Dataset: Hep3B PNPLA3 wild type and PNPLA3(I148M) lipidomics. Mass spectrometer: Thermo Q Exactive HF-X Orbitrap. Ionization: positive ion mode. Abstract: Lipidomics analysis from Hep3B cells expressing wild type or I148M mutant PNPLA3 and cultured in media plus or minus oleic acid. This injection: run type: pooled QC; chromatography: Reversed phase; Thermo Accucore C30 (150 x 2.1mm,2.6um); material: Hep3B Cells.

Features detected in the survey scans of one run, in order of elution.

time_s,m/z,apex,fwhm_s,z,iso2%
1310,1276.191,1.9e6,4,-,-
1310,1926.861,1.8e6,4,-,-
1310,925.818,1.0e6,5,1,-
1310,970.879,9.0e5,8,-,-
1310,725.609,8.6e5,18,-,-
1310,672.526,7.4e5,40,-,-
1310,246.101,6.9e5,4,-,-
1310,509.475,5.9e5,5,-,-
1311,1036.925,6.8e6,8,1,-
1311,739.704,9.9e5,26,-,-
1311,1397.283,7.4e5,4,1,-
1311,746.563,7.3e5,114,-,-
1311,684.659,7.2e5,5,-,-
1311,743.677,6.6e5,7,-,-
1312,1931.820,7.1e6,4,1,103
1312,1896.752,3.8e6,4,1,-
1312,210.306,3.6e6,4,-,-
1312,993.935,3.2e6,4,1,-
1312,1272.154,3.2e6,4,1,63
1312,301.289,3.2e6,5,1,-
1312,210.417,2.5e6,4,-,-
1312,210.195,2.3e6,4,3,-
1312,1290.210,1.8e6,5,1,-
1312,737.696,1.7e6,4,-,-
1312,864.839,1.6e6,7,-,-
1312,210.312,1.6e6,4,-,-
1312,760.674,1.3e6,17,-,-
1312,210.201,1.1e6,4,-,-
1312,1033.969,1.1e6,4,-,-
1312,394.353,9.0e5,136,-,-
1312,686.656,7.2e5,16,-,-
1313,1035.914,2.9e6,9,-,-
1313,1034.911,2.5e6,8,-,-
1313,1995.850,1.3e6,4,1,80
1313,1005.858,1.3e6,20,-,-
1313,708.609,6.1e5,195,-,-
1313,751.636,5.0e6,4,1,10
1313,729.659,2.8e6,95,1,-
1313,865.841,1.5e6,8,-,-
1313,968.884,1.2e6,6,-,-
1313,767.610,9.9e5,5,-,-
1313,1376.219,8.7e5,4,-,-
1313,702.538,8.6e5,203,-,-
1313,1938.784,7.9e5,4,-,-
1314,1008.896,3.7e6,4,1,-
1314,1475.328,2.4e6,4,1,-
1314,614.483,1.6e6,60,-,-
1314,659.599,1.1e6,13,-,-
1314,891.856,9.3e5,9,-,-
1315,603.534,5.2e6,5,1,-
1315,1955.788,5.0e6,4,1,85
1315,1716.563,2.1e6,5,-,-
1315,246.723,1.3e6,5,-,-
1315,1281.218,1.2e6,7,-,-
1315,246.730,1.1e6,5,-,-
1315,246.974,8.7e5,5,-,-
1315,352.246,8.7e5,189,-,-
1315,302.790,7.0e5,24,-,-
1316,1929.772,6.5e6,5,1,106
1316,1007.840,5.3e6,5,1,40
1316,1028.959,3.4e6,5,1,-
1316,977.906,2.1e6,5,-,-
1316,996.040,1.9e6,6,-,-
1316,438.379,1.2e6,192,-,-
1316,663.640,1.0e6,16,-,-
1316,452.395,8.0e5,135,-,-
1316,246.981,7.1e5,5,-,-
1316,371.315,6.0e5,42,-,-
1317,577.519,6.1e6,5,1,-
1317,981.824,5.3e6,6,1,23
1317,665.598,4.7e6,187,-,-
1317,969.663,2.2e6,6,-,-
1317,952.245,2.2e6,5,1,-
1317,969.884,1.4e6,8,-,-
1317,970.681,1.3e6,7,-,-
1317,1626.516,1.1e6,6,-,-
1317,615.488,6.6e5,13,-,-
1318,661.613,8.3e6,8,1,8
1318,1903.758,5.8e6,5,1,-
1318,683.609,4.6e6,193,1,-
1318,371.369,1.9e6,4,-,-
1318,240.219,1.1e6,6,-,-
1318,600.468,1.0e6,192,-,-
1318,904.828,9.9e5,37,-,-
1318,1605.454,9.1e5,4,-,-
1318,240.226,8.3e5,5,-,-
1319,1295.235,3.2e6,4,1,57
1319,1877.743,2.8e6,6,1,99
1319,700.607,1.4e6,187,-,-
1319,1335.264,1.4e6,4,1,-
1319,1311.256,1.3e6,3,-,-
1319,1599.495,9.7e5,5,1,-
1319,512.416,9.4e5,106,-,-
1319,1006.861,6.1e5,5,-,-
1320,1321.250,5.3e6,5,1,42
1320,1347.266,2.0e6,4,1,73
1320,551.503,1.8e6,4,-,-
1320,703.655,1.1e6,74,-,-
1321,682.654,8.2e6,191,1,8
1321,956.813,2.0e6,8,-,-
1321,633.582,1.3e6,7,-,-
1321,850.785,1.1e6,38,-,-
1321,1411.295,1.0e6,4,1,63
1321,408.368,5.9e5,182,-,-
1321,1438.317,1.8e6,4,1,-
1321,777.652,1.8e6,5,-,-
1321,605.550,1.8e6,4,-,-
1321,903.820,1.4e6,113,-,-
1321,935.773,1.3e6,5,-,-
1321,707.606,1.3e6,51,-,-
1321,1437.312,1.2e6,4,-,-
1321,943.295,1.1e6,5,-,-
1321,383.330,1.1e6,8,-,-
1321,926.578,1.1e6,6,-,-
1321,1717.563,1.0e6,5,-,-
1321,1715.559,1.0e6,4,-,-
1321,713.655,9.2e5,158,1,-
1321,644.494,8.3e5,222,-,-
1321,639.582,8.2e5,191,-,-
1321,927.568,7.9e5,6,-,-
1321,878.813,7.4e5,20,1,-
1321,1574.482,6.3e5,8,-,-
1321,399.250,5.9e5,7,-,-
1322,1689.545,1.5e6,4,1,71
1322,760.584,1.1e6,187,1,-
1322,935.972,8.5e5,4,-,-
1322,1028.915,8.3e5,4,-,-
1322,944.311,7.4e5,4,-,-
1322,565.567,7.3e5,193,-,-
1322,1050.945,6.0e5,9,1,-
1323,991.913,4.1e6,7,1,19
1323,955.809,3.3e6,8,-,-
1323,1851.728,1.5e6,7,1,83
1323,934.991,1.4e6,6,1,-
1323,734.681,1.1e6,5,1,-
1323,760.695,8.1e5,8,1,-
1323,851.789,6.4e5,81,-,-
1324,1038.941,4.1e6,12,1,-
1324,635.597,3.8e6,5,1,-
1324,607.566,1.9e6,5,1,-
1324,579.535,1.4e6,5,1,-
1324,575.504,7.7e5,5,-,-
1325,913.820,7.1e6,5,1,19
1325,964.891,3.8e6,4,1,25
1325,929.792,1.8e6,5,1,-
1325,1825.711,1.0e6,4,1,93
1326,549.487,8.3e5,7,-,-
1327,1005.883,2.0e6,5,1,-
1327,1027.941,1.5e6,8,1,-
1327,1024.926,1.1e6,9,1,-
1327,663.638,9.1e5,19,-,-
1327,1056.953,8.7e5,5,1,-
1327,1300.190,6.5e5,4,1,-
1328,1295.235,3.2e6,5,1,42
1328,656.635,7.1e5,4,-,-
1329,979.866,3.6e6,6,1,29
1329,1030.937,2.1e6,5,1,-
1329,995.841,1.1e6,5,1,25
1329,1361.281,1.1e6,5,1,38
1329,546.285,7.8e5,25,-,-
1329,874.786,6.1e5,27,-,-
1330,1026.941,1.4e6,8,-,-
1330,902.817,2.0e6,113,-,-
1330,953.851,1.6e6,9,1,23
1330,968.886,1.3e6,20,-,-
1330,1004.922,1.2e6,4,1,-
1330,877.805,1.1e6,113,-,-
1330,675.627,8.6e5,10,1,-
1330,848.771,6.2e5,29,1,-
1331,1090.974,2.7e6,5,1,34
1334,1349.282,3.4e6,5,1,42
1334,918.884,1.7e6,7,1,30
1334,403.233,7.6e5,24,-,-
1335,1047.983,3.8e6,5,1,42
1335,1380.246,3.8e6,5,1,54
1335,243.211,2.1e6,5,-,-
1335,1358.271,2.0e6,5,1,68
1335,257.226,1.8e6,5,-,-
1335,259.242,1.6e6,5,1,-
1335,287.273,1.6e6,5,-,-
1335,752.691,1.5e6,6,1,-
1335,215.179,1.4e6,5,-,-
1335,229.195,1.2e6,5,-,-
1335,233.226,1.1e6,4,-,-
1335,203.179,1.0e6,4,-,-
1335,679.636,1.0e6,12,1,-
1335,273.257,9.9e5,5,-,-
1335,247.242,9.4e5,5,-,-
1335,201.164,7.7e5,5,-,-
1335,219.211,7.5e5,4,-,-
1335,217.195,7.4e5,4,-,-
1335,1397.230,6.8e5,5,-,-
1335,367.284,6.0e5,5,-,-
1336,745.657,7.8e6,205,1,-
1336,1401.312,2.4e6,7,1,82
1336,723.678,2.2e6,7,1,-
1336,619.602,1.5e6,6,-,-
1336,282.279,1.2e6,224,-,-
1336,620.606,9.6e5,5,-,-
1337,892.869,5.0e6,5,1,21
1337,722.681,2.3e6,5,-,-
1338,748.696,4.9e6,5,1,19
1338,1064.957,3.3e6,11,1,40
1338,666.602,1.9e6,186,-,-
1338,1036.924,1.8e6,5,1,-
1338,1693.572,1.7e6,5,1,85
1338,628.499,9.3e5,175,-,-
1338,1667.557,7.8e5,5,1,-
1338,688.521,7.0e5,45,-,-
1339,1070.968,5.6e6,5,1,29
1339,715.660,3.6e6,5,1,16
1339,1035.873,3.3e6,5,1,26
1339,603.535,1.5e6,5,-,-
1339,593.587,1.4e6,5,1,-
1339,1056.987,1.3e6,5,1,-
1339,1987.841,1.1e6,4,-,-
1339,743.678,8.8e5,184,1,-
1339,512.301,8.3e5,50,-,-
1339,1055.970,7.9e5,4,-,-
1339,605.549,7.5e5,9,-,-
1339,927.833,5.9e5,4,-,-
1340,1044.953,6.3e6,4,1,27
1340,1009.856,3.4e6,11,1,26
1340,866.853,2.3e6,5,1,-
1340,668.617,1.8e6,187,1,-
1340,1959.820,1.7e6,3,1,85
1340,1985.834,1.1e6,4,-,-
1340,1746.607,6.5e5,4,-,-
1340,1038.941,4.5e6,8,1,-
1340,1040.955,4.1e6,12,-,-
1340,1031.974,1.1e6,11,-,-
1341,779.668,9.9e5,4,-,-
1341,661.613,6.4e5,8,1,-
1342,1427.329,3.4e6,4,1,65
1342,1641.545,1.4e6,7,-,-
1342,1643.548,1.1e6,6,1,-
1342,1363.296,1.1e6,7,1,-
1342,273.185,1.0e6,29,-,-
1342,285.242,9.2e5,24,-,-
1342,1005.858,8.8e5,16,-,-
1342,273.257,8.6e5,4,-,-
1342,256.263,8.5e5,192,-,-
1342,1352.292,6.5e5,5,-,-
1342,217.195,6.1e5,4,-,-
1343,670.650,8.3e6,5,1,13
1343,1306.239,5.3e6,5,1,46
1343,419.315,3.7e6,94,1,-
1343,1328.218,3.5e6,5,1,46
1343,383.367,2.2e6,8,1,-
1343,257.226,1.5e6,4,-,-
1343,243.211,1.4e6,5,-,-
1343,391.284,1.4e6,23,-,-
1343,1980.843,1.3e6,4,1,-
1343,287.273,1.2e6,5,-,-
1343,259.242,1.1e6,4,-,-
1343,247.242,8.9e5,4,-,-
1343,1021.963,8.2e5,4,1,-
1343,233.226,7.6e5,4,-,-
1343,201.164,7.5e5,4,-,-
1343,681.483,7.5e5,9,-,-
1343,1028.911,7.5e5,12,-,-
1343,219.650,7.2e5,4,-,-
1343,219.211,6.9e5,4,-,-
1343,737.696,6.7e5,4,-,-
1344,800.728,3.7e6,4,1,19
1344,313.143,1.3e6,172,1,-
1345,689.644,4.4e6,11,1,14
1345,603.535,2.2e6,5,1,-
1345,1642.547,1.8e6,7,-,-
1345,747.661,1.1e6,182,-,-
1345,1365.304,8.6e5,6,-,-
1345,214.465,8.3e5,8,-,-
1345,998.082,7.2e5,5,-,-
1345,1006.861,6.4e5,14,-,-
1346,1012.926,3.9e6,5,1,-
1346,992.939,3.2e6,11,-,-
1346,1615.524,1.2e6,6,1,96
1346,537.535,6.8e5,190,-,-
1347,1933.805,2.2e6,4,1,91
1347,954.236,9.1e5,5,-,-
1347,971.705,8.9e5,9,-,-
1347,732.550,8.2e5,188,1,-
1347,218.211,6.9e5,32,-,-
1347,972.724,6.4e5,8,-,-
1348,1018.937,8.4e6,5,1,28
1348,577.519,3.2e6,5,1,8
1348,1907.790,2.7e6,5,1,91
1348,983.832,2.3e6,4,1,-
1348,1092.990,8.5e5,5,1,-
1348,214.461,8.3e5,14,-,-
1349,1028.960,5.9e6,6,1,32
1349,663.628,3.6e6,7,1,-
1349,906.886,1.3e6,5,1,20
1349,384.326,1.2e6,188,-,-
1349,1881.774,1.1e6,4,1,82
1350,941.851,7.2e6,5,1,26
1350,992.921,3.8e6,5,1,26
1350,957.825,2.4e6,5,1,21
1350,551.503,1.7e6,5,1,-
1350,1856.762,7.1e5,4,-,-
1352,826.743,2.2e6,5,1,27
1353,1172.958,6.0e5,5,1,31
1354,1067.977,6.5e5,11,-,-
1355,996.931,5.9e5,7,1,-
1356,1283.069,8.5e5,5,1,36
1357,998.892,9.9e5,5,1,77
1358,1058.969,7.1e5,10,1,-
1358,1007.899,1.4e6,5,1,25
1359,750.712,2.5e6,6,-,-
1359,946.916,2.4e6,6,1,31
1359,1483.391,1.1e6,5,1,56
1360,981.884,1.9e6,6,1,-
1360,1032.953,1.0e6,6,1,33
1361,1069.988,1.3e6,6,1,21
1361,1263.187,1.2e6,6,1,58
1361,1047.929,1.1e6,6,1,27
1361,1099.001,6.0e5,6,1,41
1362,647.634,1.6e6,6,1,15
1363,920.900,6.8e6,6,1,24
1363,1092.989,7.6e5,5,1,32
1363,955.866,7.2e5,4,1,-
1363,925.855,6.7e5,6,1,-
1363,1068.986,6.7e5,16,-,-
1365,1212.990,1.7e6,5,1,33
1366,1436.311,2.5e6,5,1,59
1366,780.722,9.5e5,5,1,-
1366,1076.014,8.3e5,5,1,39
1366,1414.333,6.1e5,4,1,70
1367,894.885,2.8e6,5,1,18
1367,621.619,1.2e6,8,1,-
1367,1066.974,1.2e6,9,1,-
1368,1457.375,1.4e6,8,1,90
1368,751.713,1.4e6,14,1,-
1368,1484.393,7.0e5,5,1,-
1369,750.712,1.6e6,6,-,-
1369,776.728,1.5e6,6,1,21
1371,1037.888,1.5e6,6,1,30
1371,802.742,7.8e5,6,1,-
1372,1021.913,4.5e6,6,1,30
1372,1072.983,2.3e6,6,1,33
1372,1040.958,7.7e5,4,1,-
1373,717.674,1.0e6,8,1,-
1374,995.898,6.9e6,6,1,26
1374,1046.968,3.7e6,5,1,28
1374,1011.870,2.2e6,6,1,37
1374,1056.990,6.7e5,7,1,110
1375,577.519,1.1e6,5,1,-
1375,1032.984,9.3e5,16,1,31
1377,1379.328,2.5e6,5,1,62
1378,934.916,6.9e5,6,1,24
1379,969.883,3.6e6,7,1,22
1379,1020.953,1.9e6,7,1,26
1379,691.660,1.1e6,9,1,-
1382,663.640,7.3e5,146,-,-
1383,738.713,6.3e5,6,-,-
1385,1030.974,1.8e6,15,1,-
1386,1071.006,2.1e6,6,1,28
1388,1004.959,4.0e6,8,1,27
1390,760.689,8.0e5,30,-,-
1391,1331.251,2.0e6,6,1,57
1391,1241.022,9.1e5,6,1,45
1393,948.931,1.1e6,9,1,24
1393,778.745,9.3e5,7,-,-
1394,978.943,2.8e6,6,1,24
1397,922.916,7.7e5,6,1,26
1398,1044.990,4.2e6,14,1,31
1400,1492.371,2.9e6,6,1,69
1400,1470.396,1.2e6,5,1,51
1400,760.675,8.3e5,11,-,-
1401,725.688,1.6e6,130,-,-
1401,808.754,1.5e6,5,1,18
1401,779.740,1.5e6,7,1,14
1401,1104.046,1.3e6,5,1,46
1401,757.684,1.1e6,6,1,-
1401,243.211,6.9e5,5,-,-
1401,257.227,6.4e5,5,-,-
1401,773.656,6.2e5,6,1,-
1404,1281.052,2.9e6,7,1,47
1404,1513.436,7.7e5,5,1,-
1404,1023.929,6.8e5,7,1,27
1404,778.744,6.8e5,6,-,-
1410,997.913,7.8e5,6,1,28
1416,369.352,3.8e6,8,1,3
1416,1435.391,9.7e5,6,1,58
1423,1399.313,1.0e6,5,1,64
1428,1073.021,8.9e5,9,1,30
1432,1047.005,9.7e5,15,1,29
1436,760.677,6.4e5,10,-,-
1441,1543.485,5.9e6,6,1,68
1441,780.759,3.2e6,7,1,18
1441,1548.435,6.5e5,6,1,65
1449,1020.988,9.4e5,7,1,22
1460,1491.454,3.3e6,5,1,65
1461,369.352,7.4e6,6,1,4
1461,754.744,7.7e5,7,1,-
1470,760.689,8.8e5,80,-,-
1471,211.133,8.1e5,188,-,-
1486,369.352,6.6e5,10,1,-
1489,1028.916,6.0e5,148,-,-
1491,760.690,9.1e5,17,-,-
